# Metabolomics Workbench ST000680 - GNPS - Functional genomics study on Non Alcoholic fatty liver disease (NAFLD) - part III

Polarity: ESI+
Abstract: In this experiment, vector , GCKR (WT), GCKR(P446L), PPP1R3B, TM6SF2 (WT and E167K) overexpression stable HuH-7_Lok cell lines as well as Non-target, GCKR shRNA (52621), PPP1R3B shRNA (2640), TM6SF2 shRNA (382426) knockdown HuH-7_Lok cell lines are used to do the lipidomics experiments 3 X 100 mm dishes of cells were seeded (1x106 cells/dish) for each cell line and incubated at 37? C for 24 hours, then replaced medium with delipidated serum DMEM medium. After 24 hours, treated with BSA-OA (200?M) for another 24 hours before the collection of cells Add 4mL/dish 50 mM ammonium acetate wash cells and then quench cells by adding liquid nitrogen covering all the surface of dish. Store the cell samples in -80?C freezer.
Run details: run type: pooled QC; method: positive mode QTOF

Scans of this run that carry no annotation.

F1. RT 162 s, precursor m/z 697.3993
637.306 : 100.0
581.243 : 28.0
525.180 : 6.4

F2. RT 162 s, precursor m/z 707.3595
707.357 : 100.0
659.292 : 3.5
656.777 : 4.0
654.335 : 1.3
647.314 : 1.2
637.326 : 3.2
637.293 : 5.8
592.564 : 0.9
581.265 : 1.4
581.239 : 0.9
581.223 : 3.2
184.067 : 2.4
71.062 : 16.4

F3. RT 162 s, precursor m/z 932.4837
932.487 : 11.7
654.332 : 45.5
637.306 : 100.0
581.239 : 13.8

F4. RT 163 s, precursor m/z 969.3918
909.390 : 9.7
909.269 : 7.2
909.210 : 21.7
660.297 : 21.3
659.291 : 100.0
659.270 : 32.2
659.242 : 6.2
656.350 : 6.2
655.334 : 16.4
654.316 : 6.1
651.816 : 6.1
651.294 : 22.5
643.318 : 30.4
643.279 : 6.1
639.349 : 8.1
638.310 : 38.4
637.308 : 32.7
637.294 : 10.1
333.230 : 14.6
333.191 : 7.3
333.128 : 11.7
332.154 : 7.3

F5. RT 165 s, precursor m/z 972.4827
972.481 : 30.0
654.333 : 32.5
638.310 : 5.5
637.306 : 100.0
581.239 : 17.2

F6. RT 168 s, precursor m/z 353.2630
353.263 : 100.0
336.269 : 4.3
335.287 : 6.5
270.114 : 1.9
151.143 : 11.6
123.115 : 3.9
84.078 : 4.3
74.100 : 3.6
69.072 : 2.0

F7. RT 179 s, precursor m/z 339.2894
339.286 : 100.0
279.113 : 4.6
279.063 : 9.2
256.973 : 15.5
256.955 : 9.9
256.128 : 8.8
219.015 : 12.2
158.995 : 13.9
114.963 : 6.6
98.978 : 17.8
83.083 : 2.5
79.054 : 3.7
59.069 : 4.2
59.063 : 15.6

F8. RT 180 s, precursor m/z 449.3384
449.340 : 100.0
414.347 : 34.9
389.035 : 4.3
386.350 : 19.0
368.341 : 9.1
367.243 : 2.8
88.113 : 7.5
59.062 : 34.2

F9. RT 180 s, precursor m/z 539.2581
539.262 : 100.0
483.203 : 26.6
409.295 : 9.3
261.111 : 10.2
231.077 : 5.2
159.083 : 15.2
159.072 : 4.4
131.095 : 5.3
107.044 : 1.2

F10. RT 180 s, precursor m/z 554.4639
554.465 : 100.0
537.439 : 35.0
537.149 : 9.1
519.139 : 7.9
429.087 : 4.3
420.204 : 6.2
420.182 : 9.0
371.103 : 95.1
355.070 : 68.9
327.203 : 5.6
311.301 : 3.8
297.084 : 4.0
297.074 : 5.4
281.051 : 23.3
266.998 : 21.5
223.061 : 23.3
207.030 : 13.3

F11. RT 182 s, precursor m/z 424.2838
424.285 : 100.0
422.262 : 10.1
407.333 : 6.5
341.219 : 1.3
323.224 : 2.5
282.147 : 4.4
266.156 : 6.9
265.149 : 4.1
252.134 : 1.5
239.163 : 3.5
239.142 : 3.1
237.150 : 28.4
236.141 : 1.5
222.123 : 1.8
194.100 : 2.5
133.089 : 1.6
97.002 : 1.9
96.993 : 2.3

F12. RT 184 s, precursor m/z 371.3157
371.321 : 100.0
355.095 : 11.0
355.079 : 25.7
353.313 : 13.4
310.999 : 6.9
281.064 : 6.5
281.043 : 6.5
267.002 : 18.0
166.953 : 10.1
147.062 : 6.3
129.057 : 15.5
102.127 : 5.9
89.115 : 19.3
88.113 : 92.0
59.063 : 92.5

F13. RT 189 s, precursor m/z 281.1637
281.166 : 29.3
207.093 : 24.3
206.088 : 4.4
205.084 : 6.3
151.027 : 100.0
150.026 : 77.2
149.022 : 57.4
122.031 : 4.5

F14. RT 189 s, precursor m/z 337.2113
337.213 : 67.9
279.089 : 5.9
59.062 : 100.0

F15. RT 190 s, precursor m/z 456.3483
439.198 : 65.1
415.270 : 71.2
338.192 : 100.0
257.132 : 62.3
257.112 : 74.7
151.050 : 28.6
133.089 : 44.8
89.058 : 29.3
88.112 : 21.9

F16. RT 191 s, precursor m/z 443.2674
443.268 : 60.4
383.249 : 29.5
323.224 : 100.0
309.209 : 43.4

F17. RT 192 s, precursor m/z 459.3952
459.396 : 100.0
442.320 : 6.2
424.368 : 4.6
399.336 : 6.7
399.242 : 11.9
317.109 : 4.0
316.186 : 2.6
315.183 : 5.3
301.147 : 2.6
301.138 : 9.7
271.143 : 1.2
119.082 : 2.4
107.087 : 3.1
94.082 : 2.2
59.062 : 22.2

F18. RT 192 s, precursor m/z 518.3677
518.366 : 100.0
501.380 : 2.0
501.344 : 2.9
500.366 : 8.5
483.368 : 9.6
460.410 : 1.9
460.386 : 4.7
460.336 : 5.6
458.262 : 1.9
458.225 : 8.4
441.321 : 13.8
399.283 : 5.2
399.264 : 4.4
398.242 : 2.6
381.301 : 45.5
371.244 : 4.2
338.204 : 4.0
325.161 : 3.2
313.269 : 6.2
237.158 : 2.0
159.065 : 31.3
137.150 : 2.1

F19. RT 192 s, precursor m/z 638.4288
638.427 : 100.0
621.340 : 2.9
621.302 : 1.9
593.350 : 1.7
582.256 : 9.4
582.228 : 2.7
581.250 : 2.1
580.289 : 0.6
578.123 : 0.6
526.178 : 2.9
525.198 : 0.6
525.169 : 0.7
470.123 : 0.6
469.108 : 0.9
393.079 : 0.7
337.031 : 0.6
59.062 : 12.1

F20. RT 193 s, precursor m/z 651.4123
651.416 : 100.0
649.453 : 0.5
633.540 : 1.2
633.521 : 1.1
610.511 : 1.0
609.538 : 2.2
595.292 : 0.7
591.527 : 1.3
591.498 : 0.8
577.526 : 0.7
539.192 : 0.7
399.317 : 1.0
399.292 : 6.4
381.285 : 0.6
367.284 : 11.8
307.241 : 4.5
293.241 : 1.3
59.062 : 2.5

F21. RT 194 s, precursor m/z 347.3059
347.310 : 100.0
330.023 : 5.3
329.307 : 15.8
329.293 : 64.6
287.967 : 14.8
269.965 : 35.7
174.124 : 3.8
97.101 : 2.9
88.113 : 8.2
83.084 : 10.6
59.064 : 29.0

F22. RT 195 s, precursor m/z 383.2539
383.254 : 65.5
323.225 : 100.0

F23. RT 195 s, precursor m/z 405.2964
405.299 : 100.0
388.327 : 1.2
364.253 : 5.0
345.220 : 3.1
323.225 : 28.8

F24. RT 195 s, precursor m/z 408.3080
408.309 : 97.3
391.283 : 9.2
362.305 : 29.2
294.169 : 6.4
266.173 : 30.3
250.178 : 100.0
249.169 : 5.9
248.165 : 4.8
222.183 : 6.1
221.175 : 89.7
220.168 : 12.1
206.153 : 9.4
192.136 : 5.5
178.120 : 7.3
164.103 : 5.7
150.088 : 4.9
149.023 : 14.8
94.026 : 5.3
81.020 : 13.7

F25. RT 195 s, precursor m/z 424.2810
424.285 : 38.8
383.249 : 18.9
323.226 : 100.0
266.153 : 5.1
237.149 : 16.6

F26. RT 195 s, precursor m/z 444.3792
444.379 : 100.0
384.248 : 4.0
342.239 : 1.6
324.227 : 16.3
323.226 : 5.3
310.214 : 4.0
309.209 : 1.7
59.063 : 39.5

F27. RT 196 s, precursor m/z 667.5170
667.522 : 100.0
607.499 : 53.3
383.243 : 6.5
323.225 : 42.4
309.208 : 15.4

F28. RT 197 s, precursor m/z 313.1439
313.141 : 47.0
295.185 : 4.1
239.069 : 9.5
205.083 : 34.7
149.023 : 100.0
121.023 : 4.4
91.054 : 76.1

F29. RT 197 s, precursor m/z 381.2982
381.297 : 100.0
364.305 : 1.6
363.306 : 11.9
363.216 : 2.2
323.225 : 4.4
248.152 : 0.9
227.144 : 1.3
223.164 : 1.3
213.127 : 1.3
195.110 : 1.6
157.110 : 0.7
149.021 : 2.8
103.130 : 3.3
102.135 : 0.9
102.125 : 6.1
95.083 : 2.5
60.084 : 0.9

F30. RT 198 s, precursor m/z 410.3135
393.381 : 43.6
393.283 : 58.0
364.304 : 52.6
322.304 : 26.3
268.198 : 20.0
267.167 : 16.0
252.183 : 63.9
251.180 : 100.0
250.177 : 28.7
249.160 : 19.3
223.180 : 71.9
222.188 : 17.7
222.176 : 38.7
221.173 : 32.7
207.155 : 15.8
206.087 : 17.5
149.135 : 37.3
149.022 : 46.2
137.043 : 17.1
121.096 : 22.8
121.016 : 20.1
96.085 : 16.7

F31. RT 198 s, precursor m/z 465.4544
465.452 : 100.0
448.422 : 5.1
405.228 : 29.0
383.239 : 1.7
364.250 : 2.9
323.225 : 15.4
322.309 : 15.8

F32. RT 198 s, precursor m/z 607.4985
607.494 : 41.8
547.252 : 4.7
329.240 : 63.8
329.149 : 5.8
323.226 : 27.7
301.140 : 100.0

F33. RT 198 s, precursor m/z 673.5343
673.541 : 100.0
656.430 : 8.4
631.506 : 24.8
613.523 : 24.4
613.490 : 93.7
484.346 : 7.2
483.352 : 21.7
468.362 : 10.7
400.245 : 19.7
399.256 : 46.0
399.219 : 13.1
395.289 : 13.1
394.307 : 32.7
394.297 : 19.6
382.218 : 12.9
367.272 : 25.2
329.252 : 87.8
329.236 : 52.4
329.218 : 17.9
291.179 : 11.2
184.076 : 8.9
59.062 : 10.1

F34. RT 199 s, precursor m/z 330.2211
313.271 : 6.0
313.143 : 100.0
295.223 : 4.2
281.249 : 5.1
263.234 : 4.5
239.069 : 5.2
205.086 : 42.7
149.022 : 98.2
91.055 : 70.9

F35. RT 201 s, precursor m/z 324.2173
324.221 : 100.0
307.258 : 9.1
307.119 : 6.6
279.161 : 46.9
223.117 : 4.9
205.089 : 19.5
149.023 : 33.9
121.024 : 3.1

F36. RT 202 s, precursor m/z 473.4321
473.427 : 100.0
456.276 : 3.1
413.262 : 74.7
338.217 : 4.1
338.181 : 41.0
337.183 : 4.0
201.045 : 4.2
195.067 : 6.8
182.935 : 7.0
103.085 : 5.2
88.114 : 55.7
59.063 : 66.9

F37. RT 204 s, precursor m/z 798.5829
798.583 : 33.2
408.294 : 100.0
391.284 : 79.2
279.159 : 6.2
167.034 : 4.4
149.021 : 11.8
136.042 : 4.2

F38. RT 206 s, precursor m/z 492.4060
492.403 : 60.9
475.276 : 7.0
432.262 : 7.1
363.186 : 5.7
102.127 : 100.0

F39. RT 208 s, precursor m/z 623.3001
623.304 : 100.0
579.252 : 1.4
565.509 : 1.8
565.479 : 2.5
563.315 : 3.5
563.283 : 0.7
563.230 : 8.9
563.197 : 2.4
413.263 : 0.6
336.318 : 1.5
328.083 : 0.8
319.309 : 0.8
266.940 : 1.0
233.079 : 0.9
230.174 : 2.7
133.088 : 0.5
131.069 : 0.5
59.062 : 10.8

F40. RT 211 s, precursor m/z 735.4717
735.472 : 100.0
733.111 : 1.9
718.452 : 6.9
675.451 : 1.8
606.317 : 25.0
550.280 : 2.6
550.252 : 6.7
550.234 : 1.8
494.197 : 8.0
494.177 : 1.4
444.218 : 3.4
400.150 : 3.4
388.169 : 1.0
388.151 : 4.0
282.106 : 2.2
219.173 : 12.4
184.070 : 1.2
163.117 : 4.8

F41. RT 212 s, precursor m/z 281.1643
281.168 : 19.0
207.092 : 16.3
206.088 : 6.1
151.027 : 100.0
150.026 : 88.7
149.022 : 54.6
123.036 : 6.5
122.034 : 4.1
121.029 : 4.4

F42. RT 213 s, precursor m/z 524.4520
524.456 : 100.0
507.423 : 59.3
506.477 : 2.9
506.306 : 2.9
464.322 : 9.1
400.987 : 3.4
339.296 : 7.0
133.089 : 4.9
89.063 : 2.7
59.063 : 3.1

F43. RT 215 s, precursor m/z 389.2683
389.271 : 53.7
372.318 : 81.3
279.158 : 5.8
277.137 : 6.6
261.151 : 5.4
259.182 : 6.3
242.187 : 7.0
167.033 : 15.7
149.022 : 100.0
148.066 : 4.5
147.064 : 8.9
130.057 : 9.8
129.056 : 26.3
111.116 : 8.6
111.047 : 7.4
71.087 : 4.7
69.072 : 8.9

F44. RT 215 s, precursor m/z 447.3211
447.316 : 100.0
412.358 : 17.3
389.287 : 2.0
387.320 : 2.0
387.012 : 2.0
365.137 : 3.9
341.032 : 3.8
254.980 : 1.4
207.023 : 2.2
195.094 : 1.4
165.087 : 3.9
97.066 : 2.0
59.062 : 30.3

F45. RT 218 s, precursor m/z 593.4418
593.444 : 100.0
584.926 : 15.8
576.369 : 1.8
576.348 : 1.7
576.326 : 1.1
562.911 : 1.1
535.327 : 1.4
533.310 : 1.7
533.269 : 1.2
458.797 : 3.1
447.401 : 1.6
429.234 : 1.5
385.365 : 1.5
341.334 : 2.2
298.302 : 2.3
279.150 : 1.6
203.037 : 1.2
177.111 : 3.1
149.023 : 1.9
133.085 : 4.2
124.079 : 1.1
89.060 : 2.6

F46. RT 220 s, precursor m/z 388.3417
388.343 : 12.6
371.318 : 100.0
371.226 : 5.9
259.188 : 16.3
241.179 : 18.1
147.064 : 16.4
129.054 : 42.8
111.045 : 15.9
101.059 : 7.0

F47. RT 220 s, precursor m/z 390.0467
373.317 : 59.4
372.322 : 13.2
355.254 : 19.3
280.155 : 5.7
279.156 : 17.1
167.026 : 17.7
150.028 : 41.8
149.026 : 100.0

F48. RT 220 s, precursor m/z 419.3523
402.345 : 100.0
401.349 : 22.4
384.326 : 8.9
383.328 : 8.9
365.316 : 34.8
289.207 : 15.5
275.170 : 7.5
177.127 : 9.1
149.023 : 35.3
85.099 : 16.8
83.088 : 8.3
71.085 : 9.6
59.063 : 7.0

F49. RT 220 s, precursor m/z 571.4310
571.428 : 100.0
562.913 : 29.0
536.387 : 4.4
529.334 : 2.2
436.779 : 6.0
413.267 : 10.2
385.372 : 2.8
371.223 : 2.8
263.098 : 3.1
221.137 : 5.0
177.109 : 5.4
133.083 : 6.9
89.063 : 1.3
89.057 : 1.3

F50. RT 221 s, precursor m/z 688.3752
688.370 : 100.0
671.386 : 13.8
671.348 : 66.5
671.311 : 7.9
653.461 : 5.8
551.304 : 22.9
551.282 : 44.0
549.278 : 8.9
511.265 : 14.6
503.306 : 5.1
483.191 : 5.0
431.231 : 56.6
393.288 : 28.2
392.287 : 41.1
391.288 : 50.2
280.159 : 28.5
279.153 : 6.3
205.081 : 7.6
167.038 : 7.4
150.030 : 7.0
149.023 : 21.0
105.069 : 9.2

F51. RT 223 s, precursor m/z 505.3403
505.337 : 100.0
503.291 : 5.2
496.878 : 55.3
488.379 : 5.1
488.350 : 5.1
470.365 : 3.8
370.729 : 3.3
362.229 : 5.5
362.210 : 3.3
221.136 : 4.3
177.117 : 8.5
161.118 : 2.9
133.083 : 4.9
89.065 : 5.2
59.063 : 13.4

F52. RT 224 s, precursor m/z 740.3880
740.388 : 100.0
738.059 : 0.9
522.260 : 2.4
219.169 : 0.9
184.082 : 0.7
88.113 : 12.0

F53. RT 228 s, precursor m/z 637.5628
637.564 : 100.0
620.438 : 3.0
581.243 : 36.6
579.528 : 1.6
579.499 : 2.9
577.359 : 2.4
577.238 : 2.6
533.342 : 1.6
525.215 : 1.5
525.178 : 7.6
469.132 : 2.1
393.089 : 2.7
359.373 : 2.4
337.021 : 3.7
336.324 : 2.6
244.191 : 6.5
226.180 : 2.7
59.063 : 7.6

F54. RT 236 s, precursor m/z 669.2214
669.223 : 100.0
667.108 : 1.2
652.372 : 0.6
652.343 : 2.1
652.310 : 0.6
633.343 : 1.5
616.322 : 0.6
609.335 : 0.9
609.289 : 1.0
609.278 : 0.6
609.237 : 0.6
609.215 : 1.0
607.346 : 0.6
607.308 : 0.6
562.944 : 0.7
548.954 : 0.7
413.272 : 1.0
322.942 : 0.6
301.144 : 1.3
279.096 : 3.0
237.171 : 0.7
59.062 : 11.2

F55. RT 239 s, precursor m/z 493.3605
476.282 : 4.0
149.022 : 5.6
103.131 : 27.8
103.088 : 11.1
102.128 : 100.0

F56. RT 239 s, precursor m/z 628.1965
628.198 : 93.1
611.171 : 8.1
593.157 : 9.0
445.120 : 31.6
429.090 : 14.5
371.101 : 100.0
355.071 : 86.6
341.017 : 15.2
297.083 : 8.6
281.053 : 16.4
267.002 : 18.7
223.063 : 25.7
207.032 : 6.7

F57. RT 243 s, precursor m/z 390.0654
373.347 : 6.6
373.301 : 13.5
372.314 : 10.7
355.292 : 9.7
355.261 : 7.5
355.233 : 8.3
355.196 : 8.6
279.159 : 50.2
261.146 : 18.2
167.033 : 37.7
149.022 : 100.0
130.059 : 4.4
71.086 : 5.8

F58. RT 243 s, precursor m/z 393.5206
281.166 : 10.7
280.162 : 7.4
169.039 : 9.5
168.037 : 12.4
167.034 : 11.0
151.028 : 58.8
150.027 : 93.8
149.023 : 100.0
71.088 : 4.7

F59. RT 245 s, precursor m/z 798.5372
408.312 : 5.6
391.285 : 100.0
279.160 : 14.2
261.150 : 6.5
167.034 : 9.2
149.024 : 21.6

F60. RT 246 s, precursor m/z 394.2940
394.294 : 97.6
282.169 : 12.1
281.163 : 9.9
170.040 : 6.8
169.038 : 15.3
168.036 : 8.9
167.032 : 6.5
152.030 : 32.9
151.028 : 100.0
150.026 : 77.8
149.022 : 62.6
71.088 : 4.6

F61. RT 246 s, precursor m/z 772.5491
772.541 : 100.0
755.592 : 3.1
754.542 : 20.5
613.477 : 1.2
184.072 : 11.0

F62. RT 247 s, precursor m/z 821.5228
803.529 : 6.0
786.509 : 5.6
431.241 : 100.0
430.244 : 55.9
429.238 : 32.7

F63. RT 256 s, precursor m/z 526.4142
526.410 : 100.0
327.180 : 26.8
177.090 : 69.4
133.065 : 8.6
